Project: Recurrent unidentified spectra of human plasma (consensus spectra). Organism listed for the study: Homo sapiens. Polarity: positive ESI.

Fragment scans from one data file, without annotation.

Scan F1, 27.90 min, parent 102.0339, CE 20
MZ|height
56.9650|652
60.0445|999
70.0127|129
79.0180|637
88.0233|134
102.0341|203

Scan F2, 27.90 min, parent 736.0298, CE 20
MZ|height
86.0951|49
89.0583|11
104.1056|9
133.0846|20
177.1109|12
184.0721|91
185.0756|14
448.7810|52
449.2827|20
478.3285|105
479.3317|23
490.2939|15
492.4768|30
493.4797|9
502.3284|109
503.3315|26
575.5028|77
576.5065|26
595.9094|31
596.4113|18
607.9094|115
608.4110|73
608.9126|21
706.4931|42
706.9941|34
707.4961|12
719.4941|13
736.0295|999

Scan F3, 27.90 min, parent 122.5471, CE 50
MZ|height
56.9648|999
70.0127|79
79.0180|130

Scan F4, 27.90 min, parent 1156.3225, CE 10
MZ|height
777.5417|21
778.0420|8
1156.3229|999

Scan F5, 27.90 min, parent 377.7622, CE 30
MZ|height
67.0537|35
79.0538|32
81.0694|32
86.0960|125
93.0694|86
104.1065|73
184.0730|137
198.9676|103
216.9782|54
236.2371|158
239.1414|54
240.0306|104
258.0412|88
264.2684|69
295.1943|53
313.2049|293
314.2083|43
331.2155|82
336.2208|45
348.2435|999
348.7451|341
349.2465|52
357.2488|453
357.7505|148
368.7569|210
369.2585|74
377.7622|81

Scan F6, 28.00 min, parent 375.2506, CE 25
MZ|height
72.0803|5
90.9763|7
249.1098|5
310.9151|7
311.1891|7
333.1509|10
334.1724|8
335.1669|104
375.2506|999

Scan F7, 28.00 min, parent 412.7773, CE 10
MZ|height
319.1941|220
320.1976|39
321.2100|22
337.2047|209
338.2080|36
339.2207|37
341.2361|8
345.2099|9
360.2205|46
361.2241|7
391.7540|10
392.2875|23
392.7872|12
412.7772|999

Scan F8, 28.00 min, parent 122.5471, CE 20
MZ|height
56.9649|151
61.0074|420
70.0127|999
79.0181|136
82.0223|41
102.0342|118

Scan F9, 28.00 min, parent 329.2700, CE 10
MZ|height
184.0734|999
185.0768|39
236.2373|432
237.2408|60
256.2635|53
264.2686|180
265.2720|31
329.2697|747

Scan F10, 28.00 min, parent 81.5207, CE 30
MZ|height
54.0340|56
56.9649|999
79.0179|49

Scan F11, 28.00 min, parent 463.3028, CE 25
MZ|height
171.1376|6
184.0730|10
463.3028|999

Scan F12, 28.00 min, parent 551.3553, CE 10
MZ|height
550.4920|9
550.5516|8
550.6283|40
551.3551|999
551.5028|12
551.6312|13
